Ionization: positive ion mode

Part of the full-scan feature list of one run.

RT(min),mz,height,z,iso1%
15.18,744.489,4.1e1,-,-
15.18,686.291,1.0e2,-,-
15.18,572.480,9.6e1,-,-
15.18,182.963,8.2e1,-,-
15.18,100.012,7.6e1,-,-
15.18,665.390,5.3e1,-,-
15.18,704.291,5.2e1,-,-
15.18,605.109,4.8e1,-,-
15.18,989.547,4.6e1,-,-
15.18,672.427,4.3e1,-,-
15.18,684.256,4.1e1,-,-
15.19,487.225,1.7e2,1,22
15.19,691.299,1.4e2,-,-
15.19,432.256,1.1e2,-,-
15.19,775.524,8.6e1,-,-
15.19,450.273,7.5e1,-,-
15.19,273.260,5.2e1,-,-
15.19,740.530,5.1e1,-,-
15.19,242.959,4.8e1,-,-
15.20,668.289,1.6e2,-,-
15.20,845.498,1.0e2,1,61
15.20,138.980,1.0e2,-,-
15.20,627.466,7.0e1,-,-
15.20,529.393,6.6e1,-,-
15.20,699.410,6.1e1,-,-
15.20,1209.517,5.5e1,1,82
15.20,628.487,5.3e1,1,61
15.20,766.478,5.2e1,-,-
15.20,709.487,5.1e1,-,-
15.20,706.430,4.4e1,-,-
15.20,712.450,4.3e1,-,-
15.20,618.430,4.1e1,-,-
15.20,140.977,3.7e1,-,-
15.21,973.554,1.8e2,1,52
15.21,653.253,1.6e2,1,61
15.21,707.466,7.9e1,1,51
15.21,752.490,7.3e1,-,-
15.21,707.286,6.2e1,-,-
15.21,714.502,4.4e1,-,-
15.21,969.601,4.2e1,-,-
15.22,673.287,1.4e2,1,57
15.22,609.455,1.4e2,-,-
15.22,605.246,8.0e1,1,58
15.22,700.458,5.9e1,-,-
15.22,272.121,4.8e1,-,-
15.22,339.292,4.6e1,-,-
15.23,295.120,4.1e1,-,-
15.23,429.368,4.0e1,-,-
15.24,796.537,1.1e2,-,-
15.24,597.490,1.0e2,-,-
15.24,638.267,8.8e1,-,-
15.24,781.480,7.4e1,-,-
15.24,740.520,6.0e1,-,-
15.24,591.484,5.4e1,-,-
15.24,228.197,5.0e1,-,-
15.24,989.522,4.9e1,-,-
15.24,973.561,1.8e2,-,-
15.24,799.446,1.6e2,1,61
15.24,691.285,1.3e2,-,-
15.24,707.274,6.8e1,-,-
15.24,696.302,5.6e1,-,-
15.24,756.548,5.2e1,-,-
15.24,724.488,4.9e1,-,-
15.24,719.271,4.7e1,-,-
15.24,681.415,4.5e1,-,-
15.24,673.446,4.1e1,-,-
15.25,1213.552,1.3e2,1,93
15.25,761.489,1.2e2,1,65
15.25,968.606,6.0e1,-,-
15.25,766.496,4.6e1,-,-
15.26,639.279,1.9e2,-,-
15.26,593.857,1.6e2,-,-
15.26,675.279,1.5e2,-,-
15.26,596.499,1.4e2,-,-
15.26,757.417,7.7e1,-,-
15.26,610.460,6.5e1,-,-
15.26,226.181,6.3e1,-,-
15.26,631.404,4.5e1,-,-
15.27,608.270,1.3e2,-,-
15.27,654.260,9.6e1,-,-
15.27,594.528,8.8e1,-,-
15.27,594.680,7.1e1,-,-
15.27,651.244,6.8e1,-,-
15.27,596.688,6.5e1,-,-
15.27,721.422,4.5e1,-,-
15.28,595.018,1.8e2,-,-
15.28,594.840,1.8e2,1,62
15.28,596.020,1.5e2,-,-
15.28,607.270,1.5e2,-,-
15.28,276.269,1.4e2,1,26
15.28,615.260,1.3e2,1,50
15.28,590.490,1.2e2,-,-
15.28,1185.551,9.2e1,1,80
15.28,828.530,5.0e1,-,-
15.28,663.259,4.8e1,-,-
15.28,650.205,3.9e1,-,-
15.28,806.552,3.9e1,-,-
15.29,615.266,1.4e2,1,41
15.29,779.532,1.3e2,-,-
15.29,597.007,8.8e1,-,-
15.29,631.241,7.6e1,-,-
15.29,680.276,5.8e1,-,-
15.29,263.240,5.1e1,-,-
15.29,629.272,4.4e1,-,-
15.29,636.270,4.3e1,-,-
15.30,640.272,1.4e2,-,-
15.30,450.268,5.4e1,-,-
15.30,698.284,4.7e1,-,-
15.30,672.429,4.2e1,-,-
15.30,638.273,8.3e1,-,-
15.30,649.206,7.1e1,-,-
15.30,679.234,5.8e1,-,-
15.30,803.480,5.5e1,-,-
15.30,177.055,5.4e1,-,-
15.30,715.207,4.4e1,-,-
15.31,699.423,6.2e1,-,-
15.31,686.253,3.9e1,-,-
15.32,611.288,1.5e2,1,39
15.32,610.284,1.1e2,-,-
15.32,660.293,1.1e2,-,-
15.32,573.476,4.8e1,-,-
15.32,767.483,4.5e1,-,-
15.34,675.289,1.5e2,1,39
15.34,758.566,7.0e1,-,-
15.34,720.425,4.2e1,-,-
15.34,755.429,4.1e1,-,-
15.35,745.488,1.8e2,-,-
15.35,724.480,5.8e1,-,-
15.35,245.881,3.7e1,-,-
15.36,705.421,1.0e2,1,42
15.36,781.526,8.6e1,-,-
15.36,644.286,7.4e1,-,-
15.36,699.412,6.6e1,-,-
15.36,701.442,5.9e1,-,-
15.36,262.255,5.8e1,-,-
15.36,700.451,5.7e1,-,-
15.36,732.479,4.8e1,-,-
15.36,401.204,3.8e1,-,-
15.36,809.557,3.8e1,-,-
15.36,744.506,3.7e1,-,-
15.37,802.467,1.2e2,-,-
15.37,719.407,7.5e1,-,-
15.37,755.465,5.6e1,-,-
15.37,668.283,5.0e1,-,-
15.38,759.443,1.1e2,-,-
15.38,243.884,7.6e1,-,-
15.38,766.487,5.5e1,-,-
15.38,815.493,5.5e1,-,-
15.38,415.320,4.8e1,-,-
15.39,759.430,1.2e2,-,-
15.39,725.354,9.1e1,1,58
15.39,709.363,8.5e1,-,-
15.39,775.521,7.0e1,-,-
15.40,659.312,1.8e2,-,-
15.40,827.493,1.4e2,1,57
15.40,729.447,9.8e1,-,-
15.40,667.290,9.0e1,-,-
15.40,803.468,7.4e1,-,-
15.40,694.296,5.3e1,-,-
15.40,710.351,4.2e1,-,-
15.41,758.554,6.3e1,-,-
15.41,726.505,4.8e1,-,-
15.41,228.196,8.0e1,-,-
15.41,761.469,7.8e1,-,-
15.41,767.482,5.7e1,-,-
15.41,843.478,5.4e1,-,-
15.41,450.273,5.0e1,-,-
15.42,754.499,7.5e1,-,-
15.42,391.287,5.7e1,-,-
15.42,711.369,4.5e1,-,-
15.43,272.275,7.2e1,-,-
15.43,757.425,7.0e1,-,-
15.43,244.192,5.3e1,-,-
15.43,229.142,5.1e1,-,-
15.43,687.281,5.0e1,-,-
15.43,600.433,4.8e1,-,-
15.44,827.502,1.6e2,-,-
15.44,228.193,7.9e1,-,-
15.44,770.548,5.7e1,-,-
15.44,736.486,5.3e1,-,-
15.44,715.198,4.0e1,1,50
15.45,581.417,1.2e2,1,42
15.45,822.553,8.0e1,-,-
15.45,743.484,6.5e1,-,-
15.45,748.472,3.9e1,-,-
15.46,740.520,6.6e1,-,-
15.46,762.492,5.4e1,-,-
15.46,717.397,3.8e1,-,-
15.47,784.477,1.6e2,-,-
15.47,791.500,7.1e1,1,79
15.47,756.549,6.1e1,-,-
15.47,243.887,5.7e1,-,-
15.47,654.269,5.1e1,-,-
15.47,746.448,5.1e1,-,-
15.47,763.477,5.5e1,-,-
15.47,759.415,4.5e1,-,-
15.47,545.420,4.0e1,-,-
15.48,663.387,7.7e1,-,-
15.48,762.508,6.2e1,-,-
15.48,752.502,5.2e1,-,-
15.48,732.458,4.0e1,-,-
15.48,140.977,3.8e1,-,-
15.49,730.466,5.9e1,-,-
15.49,573.486,5.6e1,-,-
15.49,667.269,3.8e1,-,-
15.50,756.559,5.8e1,-,-
15.50,591.486,3.7e1,-,-
15.51,707.461,1.2e2,1,51
15.51,701.410,6.8e1,-,-
15.51,505.390,3.8e1,-,-
15.52,338.281,7.6e1,-,-
15.52,663.375,6.0e1,-,-
15.52,758.581,5.0e1,-,-
15.52,709.470,4.9e1,-,-
15.52,672.437,4.6e1,-,-
15.52,432.260,4.6e1,-,-
15.53,789.503,1.8e2,1,54
15.53,747.464,9.4e1,1,63
15.53,781.468,8.4e1,-,-
15.53,776.508,5.8e1,-,-
15.53,742.512,5.0e1,-,-
15.53,689.433,4.8e1,-,-
15.53,728.452,7.2e1,-,-
15.53,745.436,6.2e1,-,-
15.53,709.482,5.6e1,-,-
15.53,635.432,5.5e1,-,-
15.53,229.143,4.6e1,-,-
15.53,221.156,3.7e1,-,-
15.54,789.498,1.9e2,-,-
15.54,449.270,8.4e1,-,-
15.54,316.203,7.5e1,-,-
15.54,739.438,5.1e1,-,-
15.54,705.434,4.8e1,-,-
15.54,695.404,4.6e1,-,-
15.55,685.259,1.1e2,-,-
15.55,335.260,6.3e1,-,-
15.55,748.460,5.5e1,-,-
15.56,383.257,1.7e2,-,-
15.56,317.210,1.6e2,1,31
15.56,685.268,1.1e2,-,-
15.56,435.290,1.1e2,-,-
15.56,726.499,1.0e2,-,-
15.56,665.403,9.0e1,-,-
15.56,655.281,8.5e1,-,-
15.56,758.565,7.3e1,1,58
15.56,672.425,6.7e1,1,69
15.56,740.514,5.8e1,-,-
15.56,452.291,5.3e1,-,-
15.56,291.194,5.0e1,-,-
15.56,587.459,5.0e1,-,-
15.56,472.254,4.7e1,-,-
15.56,651.272,4.7e1,-,-
15.56,721.448,4.2e1,-,-
15.57,317.213,1.5e2,-,-
15.57,747.445,8.6e1,-,-
15.57,652.261,7.8e1,-,-
15.57,467.284,7.4e1,-,-
15.57,697.402,6.2e1,-,-
15.57,381.239,6.0e1,-,-
15.57,667.416,5.8e1,-,-
15.58,601.420,1.4e2,1,31
15.58,616.411,1.0e2,-,-
15.58,451.287,1.0e2,-,-
15.58,631.409,6.6e1,-,-
15.58,766.473,6.6e1,-,-
15.58,343.227,5.8e1,-,-
15.58,115.965,5.8e1,-,-
15.58,722.461,5.4e1,-,-
15.58,391.287,5.2e1,-,-
15.58,797.463,4.7e1,-,-
15.58,662.438,4.4e1,-,-
15.58,643.252,4.3e1,-,-
15.59,181.123,1.8e2,1,13
15.59,649.415,1.3e2,1,49
15.59,632.404,7.0e1,-,-
15.59,149.024,6.9e1,-,-
15.59,760.514,6.8e1,-,-
15.59,807.496,4.7e1,-,-
15.59,661.407,4.6e1,-,-
15.59,315.193,4.3e1,-,-
15.59,417.240,4.3e1,-,-
15.59,333.212,3.8e1,-,-
15.59,405.235,7.1e1,-,-
15.59,749.449,5.7e1,-,-
15.59,964.604,4.3e1,-,-
15.59,656.278,3.7e1,-,-
15.60,778.549,1.1e2,-,-
15.60,822.574,1.0e2,-,-
15.60,311.258,9.8e1,1,29
15.60,782.579,7.0e1,-,-
15.60,449.265,7.0e1,1,31
15.60,365.323,6.4e1,-,-
15.60,598.496,6.3e1,-,-
15.60,675.259,5.2e1,1,35
15.60,885.483,4.7e1,-,-
15.60,569.427,4.6e1,-,-
15.60,951.578,4.4e1,-,-
15.60,315.198,4.2e1,-,-
15.61,827.500,1.3e2,1,52
15.61,707.456,1.1e2,-,-
15.61,725.414,9.8e1,-,-
15.61,623.286,9.3e1,-,-
15.61,722.470,5.9e1,1,63
15.61,144.984,5.5e1,-,-
15.61,703.438,4.2e1,-,-
15.62,731.458,1.5e2,-,-
15.62,765.469,1.2e2,-,-
15.62,733.464,1.0e2,-,-
15.62,607.293,7.7e1,-,-
15.62,282.279,6.3e1,-,-
15.62,384.337,5.8e1,-,-
15.62,335.255,5.7e1,-,-
15.62,529.401,5.7e1,-,-
15.62,229.142,4.8e1,-,-
15.62,433.289,4.8e1,-,-
15.62,694.426,4.4e1,-,-
15.62,102.076,3.9e1,-,-
15.62,714.496,3.7e1,-,-
15.63,762.506,7.5e1,-,-
15.63,781.456,7.2e1,-,-
15.63,963.610,6.7e1,-,-
15.64,597.489,1.6e2,-,-
15.64,726.483,1.3e2,-,-
15.64,733.452,1.1e2,-,-
15.64,802.531,9.2e1,-,-
15.64,767.463,8.0e1,-,-
15.64,365.315,7.0e1,-,-
15.64,807.509,5.4e1,-,-
15.65,383.332,1.1e2,-,-
15.65,817.516,8.4e1,-,-
15.65,693.425,7.3e1,-,-
15.65,692.416,5.7e1,-,-
15.65,491.374,4.8e1,-,-
15.65,583.433,4.8e1,-,-
15.65,608.300,3.8e1,-,-
15.65,658.291,3.8e1,-,-
15.65,657.297,9.2e1,-,-
15.65,673.289,6.8e1,-,-
15.65,529.390,6.5e1,-,-
15.65,734.469,5.9e1,-,-
15.65,720.453,5.2e1,-,-
15.66,623.294,9.3e1,-,-
15.66,803.518,7.1e1,1,69
15.66,732.455,6.8e1,-,-
15.66,691.413,6.7e1,-,-
15.66,531.401,5.8e1,-,-
15.66,636.284,5.2e1,-,-
15.66,599.260,4.5e1,-,-
15.67,657.307,8.6e1,-,-
15.67,783.450,6.5e1,-,-
15.67,375.284,6.0e1,-,-
15.68,637.296,1.5e2,-,-
15.68,489.352,5.7e1,-,-
15.68,705.427,4.9e1,-,-
15.68,636.295,4.5e1,-,-
15.69,726.493,9.4e1,-,-
15.69,730.467,6.6e1,-,-
15.69,701.285,4.5e1,-,-
15.69,243.883,4.5e1,-,-
15.69,656.292,4.2e1,-,-
15.70,798.543,5.6e1,-,-
15.71,672.297,5.1e1,-,-
15.71,365.273,6.7e1,-,-
15.71,691.408,4.9e1,-,-
15.71,651.281,3.9e1,-,-
15.72,637.281,1.9e2,1,55
15.72,639.297,1.1e2,-,-
15.72,229.146,4.9e1,-,-
15.72,282.283,4.8e1,-,-
15.72,703.424,4.3e1,-,-
15.72,453.225,3.9e1,-,-
15.72,736.490,3.7e1,-,-
15.73,729.453,1.3e2,-,-
15.73,808.561,7.9e1,1,78
15.73,585.279,6.8e1,-,-
15.73,636.273,3.9e1,-,-
15.73,635.259,3.8e1,-,-
15.74,774.524,9.7e1,-,-
15.74,631.407,4.6e1,-,-
15.74,103.959,4.5e1,-,-
15.74,338.275,3.9e1,-,-
15.75,815.520,1.4e2,-,-
15.75,405.242,1.2e2,1,28
15.75,975.576,8.1e1,1,65
15.75,808.549,7.9e1,-,-
15.75,802.490,6.9e1,-,-
15.75,708.452,5.9e1,-,-
15.75,719.393,5.7e1,-,-
15.75,409.385,5.3e1,-,-
15.75,970.613,5.2e1,1,57
15.75,271.272,4.8e1,-,-
15.76,571.478,1.8e2,1,42
15.76,471.250,1.5e2,-,-
15.76,765.479,9.1e1,-,-
15.76,790.497,4.9e1,-,-
15.76,805.506,4.6e1,-,-
15.76,861.485,4.1e1,-,-
15.76,834.535,3.9e1,-,-
15.77,782.562,1.1e2,1,51
15.77,108.908,8.9e1,-,-
